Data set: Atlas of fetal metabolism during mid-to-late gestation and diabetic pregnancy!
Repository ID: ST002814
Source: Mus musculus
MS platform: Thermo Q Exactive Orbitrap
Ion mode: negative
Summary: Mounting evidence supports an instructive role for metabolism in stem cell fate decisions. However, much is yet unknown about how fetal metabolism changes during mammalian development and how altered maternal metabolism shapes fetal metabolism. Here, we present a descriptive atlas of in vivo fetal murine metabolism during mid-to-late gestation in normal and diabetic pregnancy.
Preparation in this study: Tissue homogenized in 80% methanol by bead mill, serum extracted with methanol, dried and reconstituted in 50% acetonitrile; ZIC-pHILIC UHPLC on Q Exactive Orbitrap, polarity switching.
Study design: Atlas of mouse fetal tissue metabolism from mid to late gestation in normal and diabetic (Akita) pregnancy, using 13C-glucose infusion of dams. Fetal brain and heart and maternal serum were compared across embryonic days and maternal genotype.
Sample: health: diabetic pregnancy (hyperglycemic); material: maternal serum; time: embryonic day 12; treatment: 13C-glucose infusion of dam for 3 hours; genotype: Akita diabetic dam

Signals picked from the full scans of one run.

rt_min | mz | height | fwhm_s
8.37 | 169.060 | 4.7e4 | 18
8.37 | 372.085 | 4.7e4 | 22
8.37 | 129.002 | 4.5e4 | 28
8.37 | 293.996 | 4.0e4 | 25
8.37 | 217.015 | 3.9e4 | 25
8.37 | 260.022 | 3.8e4 | 25
8.37 | 547.136 | 3.6e4 | 16
8.37 | 144.974 | 3.4e4 | 73
8.37 | 90.017 | 2.6e4 | 19
8.42 | 383.045 | 3.8e5 | 22
8.42 | 419.066 | 3.2e5 | 22
8.42 | 194.028 | 2.5e5 | 31
8.42 | 166.013 | 1.8e5 | 22
8.42 | 99.007 | 1.4e5 | 40
8.42 | 150.038 | 1.3e5 | 34
8.42 | 294.992 | 1.2e5 | 35
8.42 | 212.039 | 9.3e4 | 28
8.42 | 134.034 | 8.3e4 | 31
8.42 | 122.023 | 6.7e4 | 28
8.42 | 195.032 | 6.5e4 | 31
8.42 | 389.092 | 5.4e4 | 28
8.42 | 80.964 | 5.1e4 | 53
8.42 | 323.027 | 4.4e4 | 13
8.42 | 373.088 | 3.3e4 | 22
8.42 | 134.046 | 2.5e4 | 13
8.48 | 210.027 | 2.5e5 | 19
8.48 | 313.003 | 1.4e5 | 31
8.48 | 521.055 | 9.9e4 | 28
8.48 | 505.077 | 6.2e4 | 31
8.48 | 191.089 | 6.0e4 | 31
8.48 | 569.051 | 5.3e4 | 16
8.48 | 73.028 | 5.3e4 | 82
8.48 | 258.037 | 5.1e4 | 16
8.48 | 404.065 | 4.8e4 | 18
8.48 | 553.074 | 4.7e4 | 16
8.48 | 120.011 | 4.7e4 | 19
8.48 | 175.023 | 4.1e4 | 35
8.48 | 164.034 | 4.1e4 | 19
8.48 | 337.040 | 3.8e4 | 22
8.48 | 174.050 | 3.7e4 | 12
8.48 | 94.980 | 3.1e4 | 25
8.48 | 94.991 | 3.0e4 | 26
8.48 | 205.158 | 2.9e4 | 64
8.48 | 246.960 | 2.4e4 | 64
8.48 | 129.023 | 2.2e4 | 13
8.52 | 168.989 | 1.1e5 | 16
8.52 | 390.980 | 1.1e5 | 29
8.52 | 461.079 | 1.0e5 | 19
8.52 | 115.002 | 8.8e4 | 35
8.52 | 260.992 | 8.3e4 | 19
8.52 | 190.991 | 7.0e4 | 31
8.52 | 352.145 | 5.9e4 | 32
8.52 | 167.056 | 5.1e4 | 88
8.52 | 251.003 | 4.4e4 | 16
8.52 | 361.017 | 4.0e4 | 12
8.52 | 204.050 | 3.8e4 | 19
8.52 | 683.184 | 3.6e4 | 16
8.52 | 112.984 | 3.5e4 | 64
8.52 | 284.266 | 3.5e4 | 73
8.52 | 563.184 | 3.2e4 | 22
8.52 | 129.057 | 3.2e4 | 18
8.52 | 328.980 | 3.0e4 | 12
8.52 | 311.168 | 2.8e4 | 64
8.52 | 140.070 | 2.8e4 | 25
8.52 | 171.999 | 2.7e4 | 19
8.52 | 315.105 | 2.6e4 | 16
8.52 | 95.004 | 2.4e4 | 42
8.58 | 353.148 | 3.8e5 | 32
8.58 | 372.969 | 8.2e4 | 25
8.58 | 253.049 | 6.0e4 | 22
8.58 | 382.994 | 4.0e4 | 19
8.58 | 189.003 | 3.6e4 | 42
8.58 | 129.992 | 3.5e4 | 16
8.58 | 524.138 | 3.3e4 | 25
8.58 | 357.102 | 3.1e4 | 22
8.58 | 229.092 | 2.9e4 | 19
8.63 | 261.072 | 4.0e5 | 20
8.63 | 182.955 | 9.7e4 | 64
8.63 | 259.012 | 6.4e4 | 29
8.63 | 681.046 | 4.3e4 | 38
8.63 | 364.984 | 4.3e4 | 22
8.63 | 223.044 | 3.7e4 | 13
8.63 | 265.032 | 2.0e4 | 16
8.68 | 229.045 | 1.8e5 | 20
8.68 | 398.129 | 1.5e5 | 20
8.68 | 116.034 | 1.5e5 | 20
8.68 | 665.069 | 1.0e5 | 53
8.68 | 352.051 | 6.7e4 | 16
8.68 | 172.956 | 5.8e4 | 32
8.68 | 239.033 | 5.4e4 | 16
8.68 | 531.073 | 4.4e4 | 31
8.68 | 336.035 | 3.7e4 | 19
8.68 | 182.974 | 3.7e4 | 79
8.68 | 314.980 | 3.6e4 | 25
8.68 | 667.206 | 3.3e4 | 19
8.68 | 185.055 | 2.8e4 | 16
8.74 | 347.038 | 1.4e5 | 17
8.74 | 116.958 | 4.0e4 | 70
8.74 | 152.034 | 2.8e4 | 57
8.74 | 391.003 | 2.7e4 | 19
8.74 | 337.031 | 2.6e4 | 13
8.79 | 335.046 | 1.1e5 | 16
8.79 | 741.064 | 9.9e4 | 10
8.79 | 448.987 | 9.5e4 | 10
8.79 | 274.140 | 7.4e4 | 19
8.79 | 148.023 | 7.0e4 | 17
8.79 | 283.052 | 6.5e4 | 32
8.79 | 199.054 | 6.2e4 | 29
8.79 | 291.114 | 5.2e4 | 23
8.79 | 291.046 | 5.2e4 | 26
8.79 | 403.073 | 4.1e4 | 29
8.79 | 210.006 | 3.8e4 | 16
8.85 | 133.012 | 1.8e5 | 10
8.85 | 277.032 | 1.6e5 | 41
8.85 | 291.011 | 9.9e4 | 16
8.85 | 389.139 | 6.9e4 | 32
8.85 | 237.987 | 6.0e4 | 16
8.85 | 525.940 | 5.4e4 | 38
8.85 | 644.940 | 4.9e4 | 29
8.85 | 182.945 | 3.8e4 | 29
8.85 | 114.956 | 2.2e4 | 45
8.90 | 307.006 | 4.9e5 | 16
8.90 | 288.996 | 3.9e5 | 16
8.90 | 524.981 | 3.3e5 | 23
8.90 | 96.958 | 3.3e5 | 9
8.90 | 103.002 | 3.1e5 | 22
8.90 | 96.993 | 2.6e5 | 23
8.90 | 622.958 | 1.6e5 | 23
8.90 | 720.935 | 1.4e5 | 19
8.90 | 221.059 | 1.4e5 | 16
8.90 | 96.975 | 9.3e4 | 16
8.90 | 194.976 | 9.0e4 | 25
8.90 | 194.995 | 5.6e4 | 19
8.90 | 333.058 | 5.2e4 | 16
8.90 | 242.990 | 5.1e4 | 13
8.90 | 526.821 | 4.7e4 | 13
8.90 | 292.978 | 3.6e4 | 22
8.90 | 326.987 | 3.5e4 | 13
8.90 | 329.184 | 2.9e4 | 29
8.90 | 268.982 | 2.8e4 | 16
8.90 | 313.196 | 2.6e4 | 32
8.90 | 255.912 | 2.3e4 | 32
8.90 | 220.145 | 2.0e4 | 51
8.95 | 610.797 | 3.7e5 | 19
8.95 | 488.875 | 3.1e5 | 16
8.95 | 136.022 | 2.2e5 | 13
8.95 | 414.844 | 2.2e5 | 22
8.95 | 294.926 | 1.8e5 | 19
8.95 | 510.843 | 1.5e5 | 19
8.95 | 704.957 | 1.4e5 | 28
8.95 | 412.868 | 1.4e5 | 22
8.95 | 487.035 | 1.3e5 | 19
8.95 | 624.798 | 1.3e5 | 16
8.95 | 220.882 | 1.3e5 | 19
8.95 | 158.924 | 1.1e5 | 19
8.95 | 432.855 | 1.0e5 | 28
8.95 | 586.852 | 8.7e4 | 13
8.95 | 818.912 | 7.5e4 | 16
8.95 | 496.861 | 5.9e4 | 19
8.95 | 722.775 | 5.7e4 | 16
8.95 | 585.011 | 5.3e4 | 16
8.95 | 392.903 | 4.9e4 | 16
8.95 | 632.779 | 4.6e4 | 28
8.95 | 398.884 | 4.4e4 | 16
8.95 | 180.951 | 4.2e4 | 38
8.95 | 78.950 | 4.1e4 | 22
8.95 | 802.934 | 3.4e4 | 25
8.95 | 388.852 | 3.4e4 | 22
8.95 | 514.822 | 2.9e4 | 16
8.95 | 328.868 | 2.4e4 | 19
9.01 | 412.880 | 4.8e5 | 32
9.01 | 96.958 | 4.1e5 | 16
9.01 | 334.878 | 3.3e5 | 35
9.01 | 140.916 | 2.9e5 | 19
9.01 | 606.981 | 2.1e5 | 35
9.01 | 132.995 | 1.8e5 | 10
9.01 | 510.858 | 1.7e5 | 25
9.01 | 258.991 | 1.7e5 | 25
9.01 | 182.995 | 1.3e5 | 28
9.01 | 356.967 | 1.2e5 | 22
9.01 | 122.905 | 1.1e5 | 19
9.01 | 194.936 | 1.1e5 | 22
9.01 | 238.893 | 9.3e4 | 19
9.01 | 194.972 | 9.1e4 | 13
9.01 | 96.971 | 9.0e4 | 29
9.01 | 318.859 | 7.4e4 | 16
9.01 | 96.963 | 6.3e4 | 29
9.01 | 534.802 | 5.8e4 | 32
9.01 | 336.869 | 5.7e4 | 13
9.01 | 178.939 | 5.1e4 | 16
9.01 | 341.086 | 5.1e4 | 16
9.01 | 105.018 | 4.9e4 | 82
9.01 | 458.851 | 4.4e4 | 28
9.01 | 171.101 | 3.8e4 | 79
9.01 | 196.893 | 3.5e4 | 28
9.06 | 385.988 | 3.5e5 | 16
9.06 | 261.006 | 3.2e5 | 28
9.06 | 96.979 | 2.7e5 | 22
9.06 | 183.027 | 9.0e4 | 35
9.06 | 608.834 | 8.9e4 | 25
9.06 | 163.023 | 8.7e4 | 41
9.06 | 358.983 | 7.5e4 | 22
9.06 | 238.976 | 6.5e4 | 13
9.06 | 504.009 | 4.5e4 | 32
9.06 | 428.854 | 4.5e4 | 32
9.06 | 96.956 | 4.4e4 | 35
9.06 | 96.983 | 4.3e4 | 25
9.06 | 190.006 | 3.9e4 | 16
9.06 | 129.090 | 3.8e4 | 79
9.06 | 601.985 | 3.7e4 | 28
9.06 | 330.878 | 3.2e4 | 32
9.06 | 328.972 | 2.9e4 | 22
9.06 | 293.175 | 2.2e4 | 38
9.06 | 250.144 | 2.1e4 | 35
9.11 | 314.904 | 3.5e5 | 38
9.11 | 230.990 | 2.8e5 | 19
9.11 | 133.053 | 2.5e5 | 13
9.11 | 133.028 | 2.1e5 | 32
9.11 | 133.018 | 1.9e5 | 16
9.11 | 71.012 | 1.4e5 | 25
9.11 | 118.950 | 1.3e5 | 38
9.11 | 133.033 | 1.0e5 | 16
9.11 | 172.024 | 8.6e4 | 25
9.11 | 118.012 | 7.8e4 | 19
9.11 | 96.981 | 7.4e4 | 32
9.11 | 133.019 | 5.8e4 | 19
9.11 | 406.033 | 3.9e4 | 32
9.11 | 133.003 | 3.9e4 | 16
9.11 | 137.024 | 3.2e4 | 42
9.11 | 389.259 | 3.0e4 | 13
9.11 | 164.953 | 2.6e4 | 29
9.11 | 552.800 | 2.6e4 | 22
9.11 | 265.041 | 2.5e4 | 19
9.11 | 159.065 | 2.1e4 | 29
9.17 | 133.030 | 2.8e5 | 16
9.17 | 510.992 | 2.7e5 | 35
9.17 | 509.004 | 2.5e5 | 38
9.17 | 132.971 | 2.0e5 | 22
9.17 | 603.963 | 1.8e5 | 16
9.17 | 132.998 | 1.1e5 | 13
9.17 | 236.901 | 8.3e4 | 32
9.17 | 352.889 | 7.5e4 | 32
9.17 | 701.939 | 5.0e4 | 16
9.17 | 295.004 | 4.2e4 | 54
9.17 | 133.974 | 3.9e4 | 19
9.17 | 625.945 | 3.6e4 | 16
9.17 | 356.998 | 3.5e4 | 16
9.17 | 190.062 | 3.3e4 | 13
9.17 | 272.946 | 2.5e4 | 16
9.17 | 129.999 | 2.2e4 | 32
9.17 | 252.489 | 2.0e4 | 19
9.22 | 254.912 | 4.2e5 | 38
9.22 | 133.054 | 9.7e4 | 22
9.22 | 413.015 | 7.8e4 | 29
9.22 | 454.837 | 5.7e4 | 25
9.22 | 723.922 | 3.9e4 | 13
9.22 | 394.844 | 3.1e4 | 32
9.22 | 232.901 | 2.9e4 | 32
9.22 | 312.903 | 2.8e4 | 35
9.22 | 378.885 | 2.7e4 | 32
9.22 | 316.953 | 2.5e4 | 16
9.22 | 94.991 | 2.5e4 | 19
9.22 | 553.095 | 2.0e4 | 22
9.27 | 346.991 | 9.9e4 | 22
9.27 | 308.056 | 9.8e4 | 38
9.27 | 628.963 | 6.7e4 | 25
9.27 | 434.862 | 5.1e4 | 19
9.27 | 293.134 | 4.5e4 | 22
9.27 | 336.886 | 4.4e4 | 19
9.27 | 532.840 | 4.0e4 | 28
9.27 | 726.939 | 4.0e4 | 32
9.27 | 439.094 | 3.6e4 | 12
9.27 | 314.879 | 3.2e4 | 32
9.27 | 532.974 | 3.1e4 | 12
9.27 | 272.923 | 3.0e4 | 32
9.27 | 570.959 | 2.7e4 | 19
9.27 | 236.987 | 2.7e4 | 19
9.27 | 369.004 | 2.1e4 | 22
9.27 | 94.955 | 2.1e4 | 25
9.32 | 216.927 | 2.8e5 | 38
9.32 | 304.990 | 2.4e5 | 16
9.32 | 174.945 | 2.3e5 | 41
9.32 | 307.150 | 1.4e5 | 16
9.32 | 210.023 | 1.3e5 | 16
9.32 | 213.033 | 1.2e5 | 16
9.32 | 530.985 | 1.0e5 | 19
9.32 | 346.946 | 8.8e4 | 12
9.32 | 359.048 | 8.3e4 | 19
9.32 | 198.916 | 6.8e4 | 35
9.32 | 530.952 | 6.8e4 | 29
9.32 | 135.044 | 5.9e4 | 67
9.32 | 313.170 | 5.4e4 | 16
9.32 | 308.154 | 5.3e4 | 16
9.32 | 136.960 | 5.3e4 | 38
9.32 | 335.156 | 4.5e4 | 16
9.32 | 182.929 | 4.1e4 | 51
9.32 | 356.860 | 3.3e4 | 19
9.32 | 623.916 | 3.0e4 | 38
9.32 | 309.157 | 2.3e4 | 12
9.32 | 627.111 | 2.2e4 | 16
9.38 | 139.042 | 1.5e5 | 19
9.38 | 432.975 | 1.2e5 | 25
9.38 | 138.038 | 1.2e5 | 25
9.38 | 433.009 | 9.0e4 | 22
9.38 | 258.977 | 8.0e4 | 12
9.38 | 96.994 | 7.2e4 | 16
9.38 | 80.964 | 4.5e4 | 35
9.38 | 358.885 | 2.7e4 | 16
9.38 | 276.970 | 1.9e4 | 19
9.38 | 238.107 | 1.8e4 | 25
9.43 | 431.014 | 4.2e5 | 10
9.43 | 449.025 | 3.1e5 | 10
9.43 | 182.937 | 1.4e5 | 48
9.43 | 135.046 | 6.4e4 | 13
9.48 | 605.138 | 4.7e5 | 13
9.48 | 499.103 | 2.9e5 | 25
9.53 | 351.014 | 2.8e5 | 25
9.53 | 352.013 | 2.4e5 | 25
9.53 | 91.242 | 1.5e5 | 19
9.53 | 175.002 | 1.2e5 | 19
9.59 | 277.067 | 4.8e5 | 22
9.59 | 100.039 | 4.7e5 | 22
9.59 | 157.096 | 3.8e5 | 22
9.59 | 607.129 | 3.8e5 | 57
9.59 | 129.065 | 3.4e5 | 18
9.59 | 159.112 | 3.3e5 | 22
9.59 | 185.055 | 3.0e5 | 18
9.59 | 913.202 | 2.3e5 | 28
9.59 | 141.065 | 2.1e5 | 22
9.59 | 87.030 | 2.1e5 | 15
9.59 | 245.077 | 2.1e5 | 12
9.59 | 247.056 | 1.8e5 | 28
9.59 | 201.050 | 1.8e5 | 22
9.59 | 173.495 | 1.8e5 | 22
9.59 | 897.231 | 1.7e5 | 19
9.59 | 144.029 | 8.7e4 | 22
9.64 | 173.055 | 4.5e5 | 22
9.64 | 157.060 | 4.4e5 | 18
9.64 | 215.066 | 4.4e5 | 25
9.64 | 222.483 | 4.3e5 | 32
9.64 | 203.102 | 3.1e5 | 28
9.64 | 84.008 | 2.9e5 | 522
9.64 | 102.018 | 2.9e5 | 18
9.64 | 233.076 | 2.7e5 | 22
9.64 | 582.798 | 2.7e5 | 15
9.64 | 73.021 | 2.2e5 | 25
9.64 | 145.024 | 2.1e5 | 18
9.64 | 583.543 | 2.0e5 | 15
9.64 | 249.071 | 1.7e5 | 15
9.64 | 182.990 | 1.6e5 | 28
9.64 | 98.023 | 1.6e5 | 28
9.64 | 290.668 | 1.6e5 | 28
9.64 | 132.047 | 1.5e5 | 25
9.64 | 243.506 | 1.4e5 | 28
9.64 | 199.968 | 1.4e5 | 25
9.64 | 228.074 | 1.3e5 | 19
9.64 | 625.090 | 1.3e5 | 22
9.64 | 145.794 | 9.9e4 | 15
9.64 | 166.522 | 7.6e4 | 25
9.69 | 72.772 | 3.4e5 | 22
9.69 | 348.000 | 3.4e5 | 44
9.69 | 123.026 | 3.2e5 | 25
9.69 | 123.005 | 3.0e5 | 22
9.69 | 182.956 | 2.2e5 | 34
9.69 | 583.318 | 2.1e5 | 22
9.69 | 145.046 | 1.8e5 | 25
9.69 | 123.079 | 1.6e5 | 19
9.69 | 159.076 | 1.4e5 | 28
9.69 | 184.984 | 1.3e5 | 28
9.69 | 145.556 | 9.7e4 | 25
9.74 | 123.027 | 2.8e5 | 19
9.74 | 124.044 | 2.5e5 | 25
9.74 | 171.076 | 1.8e5 | 22
9.74 | 123.058 | 1.6e5 | 12
9.74 | 145.049 | 1.6e5 | 38
9.74 | 182.935 | 1.6e5 | 158
9.74 | 217.082 | 1.6e5 | 25
9.79 | 523.085 | 3.3e5 | 31
9.79 | 477.074 | 2.8e5 | 38
9.79 | 182.896 | 1.3e5 | 51
9.79 | 199.169 | 6.8e4 | 16
9.84 | 429.967 | 2.7e5 | 41
9.84 | 182.898 | 1.4e5 | 80
9.84 | 722.059 | 8.2e4 | 10
9.90 | 130.086 | 8.2e4 | 217
9.90 | 182.996 | 5.0e4 | 23
9.95 | 165.039 | 3.5e5 | 20
9.95 | 313.003 | 1.4e5 | 16
9.95 | 168.980 | 1.1e5 | 16
9.95 | 118.997 | 1.0e5 | 20
9.95 | 292.151 | 8.0e4 | 13
9.95 | 233.153 | 7.9e4 | 196
9.95 | 201.134 | 7.0e4 | 20
9.95 | 239.139 | 6.3e4 | 378
9.95 | 171.138 | 5.2e4 | 385
10.01 | 182.970 | 9.5e4 | 32
10.01 | 358.954 | 8.5e4 | 19
10.01 | 244.963 | 6.9e4 | 385
10.01 | 184.932 | 5.3e4 | 98
10.01 | 185.026 | 4.6e4 | 19
